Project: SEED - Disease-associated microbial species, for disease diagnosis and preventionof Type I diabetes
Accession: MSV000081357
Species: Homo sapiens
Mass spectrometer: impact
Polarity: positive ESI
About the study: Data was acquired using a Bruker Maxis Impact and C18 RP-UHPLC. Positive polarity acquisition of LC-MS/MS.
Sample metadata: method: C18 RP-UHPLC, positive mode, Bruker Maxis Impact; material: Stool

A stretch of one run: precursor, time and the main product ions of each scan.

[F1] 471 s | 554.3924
(203.121;1)
(327.213;1)
(447.315;1)
(551.387;1)
(551.887;1)
(552.399;1)
(552.892;1)
(554.393;100)

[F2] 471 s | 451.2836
(95.090;7)
(133.091;12)
(229.168;8)
(435.340;7)
(448.332;6)
(449.342;11)
(451.283;100)

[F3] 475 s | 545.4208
(117.095;1)
(233.087;1)
(263.093;1)
(337.117;4)
(338.121;1)
(371.250;1)
(389.265;1)
(447.309;1)
(505.351;1)
(543.405;2)
(545.422;100)

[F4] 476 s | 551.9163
(549.298;3)
(549.397;100)
(550.399;30)

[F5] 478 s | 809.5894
(133.095;1)
(184.081;7)
(337.116;3)
(338.122;1)
(365.150;3)
(495.282;4)
(496.281;1)
(805.515;1)
(805.568;2)
(806.533;1)
(807.546;2)
(809.588;100)

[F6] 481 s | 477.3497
(251.056;46)
(252.062;5)
(307.123;56)
(308.122;5)
(363.184;31)
(364.186;11)
(474.315;5)
(475.325;15)
(477.350;100)

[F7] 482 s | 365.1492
(105.037;8)
(243.112;5)
(365.149;100)

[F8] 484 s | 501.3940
(339.238;1)
(498.299;1)
(499.364;2)
(501.394;100)

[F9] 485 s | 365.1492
(105.035;7)
(300.889;6)
(363.221;4)
(365.150;100)

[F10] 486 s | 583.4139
(175.139;1)
(267.166;1)
(337.114;1)
(519.283;1)
(580.400;2)
(580.906;1)
(583.414;100)

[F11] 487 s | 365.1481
(90.981;10)
(163.081;5)
(300.890;8)
(365.151;100)

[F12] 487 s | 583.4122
(117.096;1)
(267.169;1)
(389.260;1)
(580.403;1)
(580.901;1)
(581.398;1)
(583.414;100)

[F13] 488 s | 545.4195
(233.087;7)
(337.116;27)
(338.123;7)
(543.339;3)
(543.396;4)
(545.419;100)

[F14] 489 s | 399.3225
(105.038;4)
(163.081;5)
(311.304;5)
(337.114;7)
(397.304;12)
(399.321;100)

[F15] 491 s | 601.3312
(177.035;4)
(179.075;15)
(197.087;3)
(241.034;1)
(259.043;17)
(260.046;2)
(315.108;43)
(316.114;6)
(337.116;1)
(365.142;2)
(397.117;1)
(427.201;2)
(443.192;5)
(471.189;10)
(472.195;2)
(499.258;13)
(500.262;5)
(501.270;5)
(527.258;17)
(528.259;5)
(545.265;17)
(546.268;5)
(599.434;6)
(601.331;100)

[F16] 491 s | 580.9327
(134.992;4)
(153.000;9)
(162.984;12)
(180.996;51)
(182.000;4)
(191.012;6)
(199.005;9)
(216.997;9)
(219.014;9)
(235.007;29)
(236.015;3)
(237.062;5)
(244.992;22)
(263.005;100)
(264.005;6)
(265.008;3)
(267.164;4)
(275.077;4)
(281.014;3)
(291.074;5)
(319.068;13)
(337.117;6)
(375.136;6)
(393.145;6)
(447.303;3)
(449.211;7)
(535.321;3)
(579.388;5)

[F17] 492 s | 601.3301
(177.034;3)
(179.074;11)
(180.081;2)
(241.034;2)
(259.043;12)
(260.044;1)
(287.110;1)
(315.066;1)
(315.108;36)
(316.112;5)
(371.138;1)
(397.118;2)
(427.202;2)
(443.194;2)
(444.201;1)
(445.208;2)
(471.191;11)
(472.196;3)
(499.260;9)
(500.266;3)
(501.273;4)
(502.275;2)
(527.255;14)
(528.262;6)
(545.266;17)
(546.268;5)
(599.433;4)
(601.330;100)

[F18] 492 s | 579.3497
(153.000;6)
(162.986;9)
(180.996;49)
(199.006;9)
(216.998;7)
(219.013;6)
(235.008;33)
(237.061;10)
(244.994;18)
(263.005;100)
(264.009;10)
(291.074;6)
(293.124;4)
(319.068;13)
(375.130;5)
(393.145;4)
(449.208;9)
(576.399;3)

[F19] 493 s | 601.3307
(159.024;2)
(177.035;2)
(179.074;13)
(180.077;2)
(197.084;2)
(213.037;2)
(215.052;1)
(259.043;17)
(260.047;2)
(315.108;43)
(316.111;6)
(371.138;1)
(397.116;1)
(443.195;4)
(445.213;2)
(471.191;10)
(472.197;3)
(499.260;14)
(500.261;4)
(501.275;5)
(502.282;1)
(527.256;15)
(528.258;5)
(529.265;2)
(545.266;17)
(546.271;6)
(599.432;2)
(601.330;100)

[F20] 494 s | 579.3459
(152.999;9)
(162.984;11)
(180.996;38)
(199.009;9)
(216.997;7)
(219.012;10)
(235.007;32)
(236.012;5)
(237.059;11)
(244.993;16)
(263.004;100)
(264.008;10)
(275.079;4)
(319.068;11)
(337.087;4)
(337.119;4)
(338.116;4)
(375.130;5)
(393.146;6)
(449.206;7)
(576.433;4)
(577.427;5)

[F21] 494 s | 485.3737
(337.112;5)
(482.292;7)
(483.290;4)
(483.350;7)
(483.373;8)
(485.373;100)

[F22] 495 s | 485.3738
(443.327;6)
(482.295;5)
(483.378;12)
(485.373;100)

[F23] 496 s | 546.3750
(233.088;5)
(337.116;43)
(338.121;10)
(543.406;10)
(544.401;4)
(546.374;100)

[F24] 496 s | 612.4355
(337.111;2)
(609.362;2)
(609.426;5)
(609.929;3)
(610.385;1)
(610.424;2)
(612.435;100)

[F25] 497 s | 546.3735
(233.087;7)
(234.088;4)
(337.116;62)
(338.125;5)
(543.367;5)
(543.409;10)
(544.412;9)
(546.375;100)

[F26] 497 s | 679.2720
(337.115;47)
(338.118;11)
(365.148;100)
(366.152;21)
(675.485;7)
(676.489;16)
(677.465;8)

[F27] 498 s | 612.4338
(117.094;1)
(175.142;1)
(337.111;1)
(389.262;1)
(609.375;1)
(609.427;2)
(609.854;1)
(609.929;1)
(610.427;1)
(612.434;100)

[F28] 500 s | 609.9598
(117.096;19)
(157.110;15)
(175.138;13)
(389.260;15)
(447.305;8)
(505.348;13)
(506.348;8)
(563.391;10)
(606.417;65)
(606.870;13)
(606.916;100)
(607.426;45)
(607.919;21)
(608.415;16)

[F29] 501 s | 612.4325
(117.093;1)
(609.364;1)
(609.419;1)
(609.871;1)
(609.924;1)
(610.426;1)
(612.433;100)

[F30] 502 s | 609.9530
(117.097;16)
(175.137;7)
(265.130;7)
(267.162;7)
(337.116;38)
(338.119;17)
(389.266;12)
(447.309;8)
(505.358;11)
(563.388;7)
(606.416;67)
(606.912;100)
(607.419;54)
(607.923;9)
(608.429;21)

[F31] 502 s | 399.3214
(137.062;8)
(337.116;8)
(397.306;14)
(399.321;100)

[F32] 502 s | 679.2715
(337.116;45)
(338.118;8)
(365.147;100)
(366.150;23)
(676.495;4)

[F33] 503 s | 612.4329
(447.305;1)
(505.348;1)
(609.357;1)
(609.420;1)
(609.928;1)
(610.433;1)
(612.434;100)

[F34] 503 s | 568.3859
(226.960;6)
(283.272;5)
(365.143;4)
(505.300;7)
(545.392;5)
(545.884;7)
(565.340;4)
(565.389;7)
(566.423;9)
(568.390;100)

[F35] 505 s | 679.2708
(337.115;45)
(338.122;13)
(365.148;100)
(366.149;24)

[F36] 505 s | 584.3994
(267.160;6)
(268.166;4)
(541.306;11)
(581.892;5)
(582.409;12)
(582.893;6)
(584.402;100)

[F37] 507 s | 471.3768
(187.043;6)
(251.058;5)
(337.122;4)
(429.282;4)
(469.378;13)
(471.379;100)

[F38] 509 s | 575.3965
(261.119;13)
(337.116;19)
(338.123;5)
(365.148;10)
(366.150;3)
(540.371;3)
(572.436;6)
(573.386;3)
(573.439;11)
(575.395;100)

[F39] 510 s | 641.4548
(325.209;3)
(337.115;1)
(611.439;1)
(638.447;2)
(639.442;4)
(641.455;100)

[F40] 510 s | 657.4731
(337.116;3)
(339.121;3)
(611.426;2)
(655.387;2)
(655.466;4)
(657.475;100)

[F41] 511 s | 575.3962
(101.062;5)
(261.119;10)
(337.117;18)
(338.119;8)
(365.147;14)
(572.385;8)
(572.428;4)
(573.432;12)
(575.398;100)

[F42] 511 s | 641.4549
(305.165;1)
(325.210;1)
(337.114;1)
(611.419;1)
(638.437;1)
(638.951;1)
(639.446;1)
(641.455;100)

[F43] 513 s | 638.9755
(117.094;75)
(175.139;57)
(233.185;28)
(325.207;89)
(337.117;100)
(389.266;38)
(635.491;40)
(636.436;26)
(637.420;86)

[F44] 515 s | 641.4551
(640.453;1)
(640.952;1)
(641.274;1)
(641.454;100)
(641.686;1)
(641.758;1)
(641.830;1)

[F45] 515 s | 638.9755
(117.094;100)
(157.108;45)
(175.139;62)
(226.964;29)
(303.151;35)
(325.208;89)
(331.226;26)
(337.113;46)
(371.250;25)
(389.267;41)
(430.863;29)
(447.302;62)
(505.346;56)
(563.400;26)
(621.432;31)
(635.441;30)
(636.435;37)
(637.416;55)

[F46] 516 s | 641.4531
(117.095;1)
(175.139;1)
(325.206;1)
(331.218;1)
(337.111;1)
(389.261;1)
(447.310;1)
(505.350;1)
(563.395;1)
(638.451;1)
(641.454;100)

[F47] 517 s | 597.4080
(259.122;3)
(261.139;4)
(574.407;7)
(574.906;4)
(594.389;3)
(595.416;7)
(597.409;100)

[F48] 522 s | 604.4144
(101.063;3)
(337.113;5)
(365.146;5)
(601.460;6)
(601.743;4)
(602.448;6)
(604.416;100)

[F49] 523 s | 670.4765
(117.096;1)
(175.139;1)
(337.111;1)
(355.292;1)
(365.145;1)
(641.448;1)
(667.394;1)
(667.479;1)
(667.532;2)
(668.424;1)
(668.490;1)
(670.477;100)

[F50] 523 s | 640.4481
(325.206;13)
(337.116;9)
(460.818;3)
(531.823;3)
(590.901;4)
(604.424;4)
(604.900;5)
(637.434;4)
(637.924;4)
(638.441;7)
(638.531;5)
(640.447;100)

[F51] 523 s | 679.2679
(337.114;49)
(338.119;12)
(365.146;100)
(366.151;25)
(367.153;4)
(676.457;6)
(677.469;19)
